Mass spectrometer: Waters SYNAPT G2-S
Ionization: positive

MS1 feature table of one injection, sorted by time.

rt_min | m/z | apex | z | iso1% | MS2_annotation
9.48 | 686.4434 | 1.6e4 | 1 | 64 |
9.48 | 781.5019 | 1.5e4 | - | - |
9.48 | 680.4212 | 1.3e4 | - | - |
9.48 | 759.4957 | 1.2e4 | - | - |
9.48 | 716.4499 | 1.1e4 | 2 | 62 |
9.48 | 763.4826 | 1.1e4 | - | - |
9.48 | 670.4209 | 1.1e4 | - | - |
9.48 | 734.5677 | 9.3e3 | 1 | 49 |
9.48 | 703.5736 | 9.0e3 | - | - |
9.48 | 675.4299 | 8.0e3 | - | - |
9.48 | 726.4513 | 7.2e3 | - | - |
9.48 | 830.5208 | 7.0e3 | - | - |
9.48 | 687.9285 | 6.8e3 | - | - |
9.48 | 807.5708 | 5.4e3 | - | - |
9.48 | 718.7860 | 5.1e3 | - | - |
9.48 | 177.1124 | 5.1e3 | - | - |
9.48 | 147.1018 | 5.0e3 | - | - |
9.54 | 739.4575 | 1.6e4 | - | - |
9.54 | 737.4737 | 1.4e4 | - | - |
9.54 | 742.4734 | 1.3e4 | - | - |
9.54 | 718.4477 | 1.2e4 | 1 | 67 |
9.54 | 791.4944 | 1.2e4 | - | - |
9.54 | 679.4286 | 1.0e4 | 2 | 62 |
9.54 | 775.5005 | 1.0e4 | - | - |
9.54 | 690.4270 | 9.9e3 | - | - |
9.54 | 804.5186 | 9.1e3 | - | - |
9.54 | 761.4721 | 8.8e3 | - | - |
9.54 | 776.4852 | 8.3e3 | - | - |
9.54 | 843.5371 | 7.1e3 | - | - |
9.54 | 716.4625 | 6.8e3 | - | - |
9.54 | 665.4076 | 6.8e3 | - | - |
9.54 | 776.0900 | 6.0e3 | - | - |
9.54 | 633.3942 | 5.9e3 | - | - |
9.54 | 704.1089 | 5.5e3 | 3 | 171 |
9.54 | 739.1258 | 5.4e3 | - | - |
9.54 | 763.4932 | 5.4e3 | - | - |
9.54 | 798.5148 | 4.9e3 | - | - |
9.54 | 729.9681 | 4.9e3 | - | - |
9.62 | 767.4833 | 1.7e4 | 2 | 49 |
9.62 | 748.4751 | 1.7e4 | 1 | 73 |
9.62 | 768.4795 | 1.6e4 | - | - |
9.62 | 730.4605 | 1.5e4 | 2 | 46 |
9.62 | 764.4831 | 1.5e4 | 1 | 56 |
9.62 | 742.4611 | 1.4e4 | - | - |
9.62 | 712.4417 | 1.4e4 | - | - |
9.62 | 759.4781 | 1.4e4 | - | - |
9.62 | 746.4649 | 1.3e4 | 1 | 49 |
9.62 | 777.4869 | 1.3e4 | 1 | 67 |
9.62 | 689.4306 | 1.3e4 | - | - |
9.62 | 762.4729 | 1.3e4 | 1 | 65 |
9.62 | 694.4374 | 1.2e4 | 2 | 61 |
9.62 | 757.4796 | 1.2e4 | - | - |
9.62 | 783.4854 | 1.2e4 | 1 | 71 |
9.62 | 682.4323 | 1.2e4 | - | - |
9.62 | 795.5061 | 1.1e4 | - | - |
9.62 | 800.4965 | 1.1e4 | - | - |
9.62 | 733.4487 | 1.1e4 | - | - |
9.62 | 714.4509 | 1.1e4 | - | - |
9.62 | 667.4205 | 1.1e4 | - | - |
9.62 | 770.4930 | 1.1e4 | - | - |
9.62 | 832.5291 | 1.1e4 | - | - |
9.62 | 700.4410 | 1.1e4 | 2 | 58 |
9.62 | 741.4573 | 1.1e4 | - | - |
9.62 | 713.4528 | 1.1e4 | 2 | 59 |
9.62 | 818.5132 | 1.1e4 | 2 | 54 |
9.62 | 834.5268 | 1.1e4 | 1 | 81 |
9.62 | 794.4945 | 1.1e4 | - | - |
9.62 | 745.4638 | 1.0e4 | 2 | 73 |
9.62 | 766.4914 | 1.0e4 | - | - |
9.62 | 654.4044 | 9.1e3 | - | - |
9.62 | 681.4359 | 9.1e3 | - | - |
9.62 | 808.5081 | 9.0e3 | - | - |
9.62 | 849.5414 | 8.5e3 | - | - |
9.62 | 806.5018 | 8.5e3 | 2 | 52 |
9.62 | 810.5180 | 8.4e3 | - | - |
9.62 | 799.5149 | 8.1e3 | - | - |
9.62 | 817.5172 | 8.0e3 | - | - |
9.62 | 738.1314 | 7.8e3 | - | - |
9.62 | 639.3917 | 7.4e3 | - | - |
9.62 | 847.5420 | 7.4e3 | - | - |
9.62 | 632.3961 | 7.2e3 | - | - |
9.62 | 669.4163 | 7.1e3 | - | - |
9.62 | 789.9963 | 6.9e3 | 2 | 126 |
9.62 | 750.6636 | 6.5e3 | - | - |
9.62 | 713.7833 | 6.4e3 | - | - |
9.62 | 672.4114 | 6.2e3 | 2 | 82 |
9.62 | 823.5129 | 6.1e3 | - | - |
9.62 | 720.2565 | 6.1e3 | - | - |
9.62 | 675.7527 | 6.1e3 | - | - |
9.62 | 747.4845 | 5.6e3 | - | - |
9.62 | 661.2311 | 5.4e3 | - | - |
9.62 | 737.8665 | 5.2e3 | - | - |
9.62 | 704.4573 | 5.1e3 | - | - |
9.62 | 842.5433 | 4.9e3 | - | - |
9.62 | 712.9367 | 4.8e3 | - | - |
9.62 | 719.4660 | 4.8e3 | - | - |
9.69 | 724.4497 | 1.7e4 | - | - |
9.69 | 699.4415 | 1.3e4 | - | - |
9.69 | 683.4264 | 1.3e4 | 1 | 55 |
9.69 | 797.4986 | 1.3e4 | - | - |
9.69 | 701.4406 | 1.3e4 | 2 | 67 |
9.69 | 717.4532 | 1.3e4 | - | - |
9.69 | 694.4321 | 1.3e4 | 2 | 60 |
9.69 | 758.4791 | 1.2e4 | - | - |
9.69 | 734.4559 | 1.2e4 | - | - |
9.69 | 733.4613 | 1.1e4 | - | - |
9.69 | 773.4928 | 1.1e4 | 2 | 65 |
9.69 | 692.4289 | 1.1e4 | - | - |
9.69 | 674.4178 | 1.0e4 | - | - |
9.69 | 837.5271 | 1.0e4 | 1 | 50 |
9.69 | 684.4239 | 1.0e4 | - | - |
9.69 | 719.9527 | 9.7e3 | 2 | 111 |
9.69 | 706.4360 | 9.6e3 | - | - |
9.69 | 780.4883 | 9.2e3 | - | - |
9.69 | 841.5227 | 9.0e3 | - | - |
9.69 | 812.5021 | 8.9e3 | 1 | 70 |
9.69 | 664.4216 | 8.9e3 | - | - |
9.69 | 807.5031 | 8.7e3 | - | - |
9.69 | 759.4684 | 8.6e3 | - | - |
9.69 | 715.4374 | 8.6e3 | - | - |
9.69 | 723.9518 | 8.4e3 | - | - |
9.69 | 650.4085 | 8.3e3 | - | - |
9.69 | 663.4101 | 7.9e3 | - | - |
9.69 | 703.6345 | 7.8e3 | - | - |
9.69 | 751.9826 | 7.8e3 | - | - |
9.69 | 844.5348 | 7.6e3 | 1 | 59 |
9.69 | 744.4598 | 7.5e3 | - | - |
9.69 | 802.4972 | 7.4e3 | - | - |
9.69 | 774.9869 | 7.4e3 | 2 | 139 |
9.69 | 788.6873 | 7.3e3 | - | - |
9.69 | 755.4693 | 7.1e3 | 2 | 70 |
9.69 | 772.4823 | 6.9e3 | - | - |
9.69 | 752.9730 | 6.8e3 | - | - |
9.69 | 660.4056 | 6.8e3 | - | - |
9.69 | 836.5398 | 6.7e3 | - | - |
9.69 | 638.4017 | 6.5e3 | - | - |
9.69 | 755.4906 | 6.5e3 | - | - |
9.69 | 805.0046 | 6.3e3 | 2 | 147 |
9.69 | 698.4509 | 6.2e3 | - | - |
9.69 | 642.4007 | 5.8e3 | - | - |
9.69 | 170.0967 | 5.8e3 | - | - |
9.69 | 698.9355 | 5.7e3 | - | - |
9.69 | 706.8399 | 5.6e3 | - | - |
9.69 | 703.8365 | 5.6e3 | - | - |
9.69 | 741.9703 | 5.4e3 | - | - |
9.69 | 680.7483 | 5.4e3 | - | - |
9.69 | 712.6402 | 5.2e3 | - | - |
9.69 | 690.2580 | 5.1e3 | - | - |
9.69 | 704.0360 | 4.9e3 | - | - |
9.69 | 754.1328 | 4.7e3 | - | - |
9.69 | 774.0805 | 4.5e3 | - | - |
9.69 | 680.5826 | 4.2e3 | - | - |
9.75 | 753.4685 | 1.6e4 | - | - |
9.75 | 709.4407 | 1.5e4 | 2 | 57 |
9.75 | 695.4294 | 1.3e4 | 1 | 56 |
9.75 | 727.4504 | 1.2e4 | - | - |
9.75 | 735.4602 | 1.2e4 | 1 | 63 |
9.75 | 677.4238 | 1.2e4 | - | - |
9.75 | 756.4700 | 1.2e4 | 2 | 55 |
9.75 | 686.4265 | 1.1e4 | 2 | 55 |
9.75 | 693.4418 | 1.1e4 | - | - |
9.75 | 705.4467 | 1.1e4 | 2 | 66 |
9.75 | 671.4286 | 1.0e4 | - | - |
9.75 | 708.4489 | 1.0e4 | - | - |
9.75 | 688.4311 | 9.7e3 | - | - |
9.75 | 800.5040 | 9.2e3 | - | - |
9.75 | 840.5289 | 9.0e3 | - | - |
9.75 | 668.4136 | 8.9e3 | - | - |
9.75 | 659.4073 | 8.8e3 | - | - |
9.75 | 661.4137 | 8.5e3 | - | - |
9.75 | 792.5018 | 8.5e3 | - | - |
9.75 | 765.4741 | 8.4e3 | - | - |
9.75 | 829.5191 | 8.3e3 | - | - |
9.75 | 726.4633 | 8.3e3 | - | - |
9.75 | 662.4161 | 8.3e3 | - | - |
9.75 | 777.5035 | 8.2e3 | - | - |
9.75 | 771.0777 | 7.7e3 | - | - |
9.75 | 782.9854 | 7.1e3 | - | - |
9.75 | 648.4004 | 7.0e3 | - | - |
9.75 | 768.4693 | 6.9e3 | - | - |
9.75 | 704.4328 | 6.7e3 | 3 | 76 |
9.75 | 707.4307 | 6.5e3 | - | - |
9.75 | 812.0109 | 6.5e3 | - | - |
9.75 | 786.4837 | 6.3e3 | - | - |
9.75 | 760.9714 | 6.1e3 | - | - |
9.75 | 744.8630 | 6.1e3 | - | - |
9.75 | 728.7921 | 5.7e3 | - | - |
9.75 | 724.2479 | 5.7e3 | - | - |
9.75 | 731.8657 | 5.6e3 | - | - |
9.75 | 687.7576 | 5.2e3 | - | - |
9.75 | 812.5237 | 5.1e3 | - | - |
9.75 | 722.2712 | 5.0e3 | - | - |
9.75 | 767.8193 | 4.7e3 | - | - |
9.75 | 709.8367 | 4.6e3 | - | - |
9.83 | 715.4498 | 1.3e4 | - | - |
9.83 | 711.4492 | 1.2e4 | - | - |
9.83 | 750.4717 | 1.2e4 | - | - |
9.83 | 793.4991 | 1.1e4 | - | - |
9.83 | 732.4611 | 1.0e4 | - | - |
9.83 | 706.4460 | 1.0e4 | - | - |
9.83 | 676.4287 | 8.9e3 | - | - |
9.83 | 722.4651 | 8.8e3 | - | - |
9.83 | 778.4890 | 8.7e3 | - | - |
9.83 | 799.5009 | 7.7e3 | - | - |
9.83 | 845.5316 | 7.6e3 | - | - |
9.83 | 769.4906 | 7.1e3 | - | - |
9.83 | 710.4535 | 7.0e3 | 2 | 66 |
9.83 | 712.2794 | 6.5e3 | - | - |
9.83 | 724.0547 | 5.8e3 | - | - |
9.83 | 785.6879 | 5.6e3 | - | - |
9.83 | 695.2310 | 5.5e3 | - | - |
9.83 | 697.8334 | 5.5e3 | - | - |
9.83 | 721.6473 | 4.4e3 | - | - |
9.89 | 804.5490 | 1.2e5 | 1 | 47 |
9.89 | 782.5671 | 6.7e4 | 1 | 44 |
9.89 | 808.5811 | 5.4e4 | 1 | 46 |
9.89 | 820.5213 | 2.8e4 | 1 | 51 |
9.89 | 824.5503 | 1.2e4 | - | - |
9.89 | 828.5333 | 1.1e4 | - | - |
9.89 | 734.4678 | 8.5e3 | - | - |
9.89 | 846.5376 | 8.4e3 | - | - |
9.89 | 839.5397 | 8.4e3 | - | - |
9.89 | 831.5231 | 7.7e3 | - | - |
9.89 | 803.5180 | 7.0e3 | - | - |
9.89 | 797.4901 | 5.7e3 | - | - |
9.98 | 745.4739 | 1.1e4 | - | - |
9.98 | 721.4459 | 1.0e4 | - | - |
9.98 | 807.5111 | 8.0e3 | - | - |
9.98 | 797.0023 | 6.3e3 | - | - |
9.98 | 726.8541 | 5.9e3 | - | - |
9.98 | 678.4389 | 5.5e3 | - | - |
9.98 | 764.0839 | 5.1e3 | - | - |
9.98 | 793.3053 | 4.9e3 | - | - |
9.98 | 703.9419 | 4.8e3 | - | - |
9.98 | 704.9476 | 3.7e3 | - | - |
9.98 | 763.3007 | 3.6e3 | - | - |
10.04 | 738.4630 | 1.4e4 | - | - |
10.04 | 784.5023 | 1.1e4 | - | - |
10.04 | 747.4709 | 1.0e4 | - | - |
10.04 | 770.4826 | 8.8e3 | - | - |
10.04 | 787.4955 | 8.6e3 | - | - |
10.04 | 801.5080 | 6.0e3 | - | - |
10.04 | 776.6831 | 5.8e3 | - | - |
10.04 | 738.8595 | 5.4e3 | - | - |
10.04 | 768.0769 | 4.5e3 | - | - |
10.04 | 793.1075 | 4.5e3 | - | - |
10.04 | 747.8667 | 4.3e3 | - | - |
10.04 | 726.2623 | 3.5e3 | - | - |
10.12 | 762.4864 | 1.2e4 | - | - |
10.12 | 755.4777 | 1.0e4 | - | - |
10.12 | 767.4924 | 9.2e3 | - | - |
10.12 | 814.5238 | 8.2e3 | - | - |
10.12 | 743.4685 | 8.1e3 | - | - |
10.12 | 788.4886 | 7.7e3 | - | - |
10.12 | 727.4694 | 7.4e3 | - | - |
10.12 | 781.4899 | 7.0e3 | - | - |
10.12 | 804.5046 | 6.8e3 | - | - |
10.12 | 729.8557 | 6.6e3 | - | - |
10.12 | 702.4284 | 6.2e3 | - | - |
10.12 | 705.4554 | 5.8e3 | - | - |
10.12 | 822.5291 | 5.6e3 | - | - |
10.12 | 716.4403 | 5.4e3 | - | - |
10.12 | 725.9566 | 5.4e3 | - | - |
10.12 | 720.8506 | 5.3e3 | - | - |
10.12 | 737.6713 | 5.3e3 | - | - |
10.12 | 682.7572 | 4.9e3 | - | - |
10.12 | 678.0851 | 4.5e3 | - | - |
10.12 | 635.4010 | 4.5e3 | - | - |
10.12 | 830.5344 | 4.2e3 | - | - |
10.12 | 719.8601 | 4.0e3 | - | - |
10.18 | 715.9531 | 4.6e3 | - | - |
10.18 | 736.0536 | 4.4e3 | - | - |
10.18 | 748.4838 | 4.3e3 | - | - |
10.18 | 692.2649 | 3.8e3 | - | - |
10.24 | 753.4769 | 8.3e3 | 1 | 49 |
10.24 | 819.5080 | 7.6e3 | - | - |
10.24 | 831.5308 | 3.9e3 | - | - |
10.32 | 714.4604 | 6.3e3 | - | - |
10.32 | 740.4561 | 4.5e3 | - | - |
10.32 | 732.9662 | 4.3e3 | - | - |
10.32 | 701.9360 | 4.2e3 | - | - |
10.32 | 687.5929 | 3.9e3 | - | - |
10.32 | 775.4804 | 3.9e3 | - | - |
10.32 | 743.8740 | 3.5e3 | - | - |
10.32 | 660.4142 | 3.4e3 | - | - |
10.39 | 744.4715 | 8.7e3 | - | - |
10.39 | 774.4845 | 4.4e3 | - | - |
10.39 | 753.2742 | 4.2e3 | - | - |
10.39 | 755.4880 | 3.5e3 | - | - |
10.39 | 752.0820 | 3.4e3 | - | - |
10.39 | 718.2852 | 3.1e3 | 2 | 100 |
10.39 | 721.6172 | 2.6e3 | - | - |
10.47 | 689.4303 | 6.1e3 | 2 | 88 |
10.47 | 803.5092 | 5.8e3 | 2 | 55 |
10.47 | 756.4863 | 5.7e3 | - | - |
10.47 | 641.4026 | 5.2e3 | - | - |
10.47 | 730.4530 | 4.6e3 | - | - |
10.47 | 744.2639 | 4.4e3 | - | - |
10.47 | 818.5188 | 4.3e3 | - | - |
10.47 | 770.9900 | 4.1e3 | - | - |
10.47 | 843.5311 | 3.9e3 | - | - |
10.47 | 672.4197 | 3.9e3 | - | - |
10.47 | 715.0477 | 3.6e3 | - | - |
10.47 | 699.9297 | 3.5e3 | - | - |
10.47 | 705.8466 | 3.2e3 | - | - |
10.47 | 775.8906 | 2.3e3 | - | - |
10.53 | 758.5678 | 4.8e4 | 1 | 48 | C42H81NO8P+
10.53 | 780.5495 | 3.2e4 | 1 | 50 |
10.53 | 802.5102 | 6.6e3 | - | - |
10.53 | 760.4802 | 5.3e3 | - | - |
10.53 | 659.4181 | 4.7e3 | - | - |
10.53 | 655.4124 | 4.5e3 | - | - |
10.53 | 671.4209 | 4.4e3 | - | - |
10.53 | 735.6606 | 4.1e3 | - | - |
10.53 | 755.6794 | 3.8e3 | - | - |
10.53 | 735.2615 | 3.4e3 | - | - |
10.61 | 796.5218 | 1.6e4 | 1 | 47 |
10.61 | 738.4680 | 8.7e3 | - | - |
10.61 | 848.5322 | 8.0e3 | - | - |
10.61 | 696.4439 | 7.8e3 | - | - |
10.61 | 729.6509 | 5.1e3 | - | - |
10.61 | 718.4562 | 4.6e3 | - | - |
10.61 | 783.5081 | 4.6e3 | - | - |
10.61 | 675.2486 | 4.3e3 | - | - |
10.61 | 756.0732 | 4.1e3 | - | - |
10.61 | 709.0416 | 3.1e3 | - | - |
10.61 | 805.7023 | 3.1e3 | - | - |
10.61 | 723.1256 | 3.0e3 | - | - |
10.61 | 689.5987 | 3.0e3 | 3 | 180 |
10.61 | 730.2895 | 2.7e3 | - | - |
10.61 | 705.9506 | 2.5e3 | - | - |
10.67 | 678.4353 | 5.1e3 | - | - |
10.67 | 812.5227 | 4.4e3 | - | - |
10.67 | 713.9456 | 4.1e3 | 2 | 123 |
10.67 | 785.5077 | 3.8e3 | - | - |
10.67 | 726.6577 | 3.8e3 | - | - |
10.67 | 758.2826 | 3.6e3 | - | - |
10.67 | 786.4957 | 3.3e3 | - | - |
10.67 | 723.9496 | 3.1e3 | - | - |
10.67 | 727.9612 | 2.5e3 | - | - |
10.73 | 698.4432 | 4.5e3 | - | - |
10.73 | 780.5006 | 4.4e3 | - | - |
10.73 | 724.1166 | 4.2e3 | - | - |
10.73 | 745.8801 | 3.8e3 | - | - |
10.73 | 754.4889 | 3.6e3 | 2 | 111 |
10.73 | 681.4314 | 3.6e3 | - | - |
10.73 | 738.2635 | 3.0e3 | - | - |
10.73 | 750.0685 | 3.0e3 | - | - |
10.73 | 733.9581 | 2.6e3 | - | - |
10.81 | 775.4922 | 4.1e3 | - | - |
10.81 | 695.4468 | 3.1e3 | - | - |
10.81 | 724.4733 | 2.9e3 | - | - |
10.81 | 763.9828 | 2.4e3 | - | - |
10.87 | 740.4686 | 5.6e3 | - | - |
10.87 | 789.5019 | 4.5e3 | - | - |
10.87 | 712.4571 | 4.2e3 | - | - |
10.87 | 736.2861 | 3.6e3 | - | - |
10.87 | 715.4620 | 3.1e3 | - | - |
10.87 | 729.4728 | 2.9e3 | - | - |
10.87 | 702.1001 | 2.6e3 | - | - |
10.87 | 738.0650 | 2.5e3 | - | - |
10.87 | 740.2991 | 2.4e3 | - | - |
10.87 | 708.7806 | 2.2e3 | - | - |
10.95 | 690.4424 | 4.7e3 | - | - |
10.95 | 719.4604 | 4.4e3 | - | - |
10.95 | 720.4594 | 4.2e3 | - | - |
10.95 | 781.4932 | 3.9e3 | - | - |
10.95 | 753.8165 | 2.5e3 | - | - |
11.01 | 757.4885 | 5.3e3 | - | - |
11.01 | 704.7721 | 3.0e3 | - | - |
11.01 | 687.5941 | 2.9e3 | - | - |
11.01 | 683.9343 | 2.8e3 | - | - |
11.01 | 849.5376 | 2.8e3 | - | - |
11.01 | 683.4218 | 2.7e3 | - | - |
11.01 | 741.2662 | 2.5e3 | - | - |
11.01 | 811.0161 | 2.1e3 | - | - |
11.09 | 708.4544 | 4.5e3 | - | - |
11.09 | 798.5207 | 4.0e3 | - | - |
11.09 | 744.4614 | 3.9e3 | - | - |
11.09 | 736.1250 | 2.7e3 | 3 | 110 |
11.09 | 813.5221 | 2.5e3 | - | - |
11.09 | 710.8543 | 2.4e3 | - | - |
11.09 | 761.0806 | 2.1e3 | - | - |
11.09 | 732.2667 | 2.0e3 | - | - |
11.15 | 711.4569 | 3.9e3 | - | - |
11.15 | 665.4197 | 3.3e3 | - | - |
11.15 | 680.4203 | 2.8e3 | - | - |
11.15 | 706.2448 | 2.8e3 | - | - |
11.15 | 761.2882 | 2.3e3 | - | - |
11.15 | 802.5236 | 2.2e3 | - | - |
11.21 | 688.4279 | 2.8e3 | - | - |
11.21 | 744.2655 | 2.7e3 | - | - |
11.21 | 704.6036 | 2.4e3 | - | - |
11.29 | 810.3181 | 2.4e3 | - | - |
11.29 | 731.4720 | 2.2e3 | - | - |
11.29 | 843.5381 | 2.2e3 | - | - |
11.29 | 665.5796 | 2.1e3 | - | - |
11.35 | 672.4285 | 3.6e3 | - | - |
11.35 | 772.4966 | 2.8e3 | - | - |
11.35 | 712.4619 | 2.1e3 | - | - |
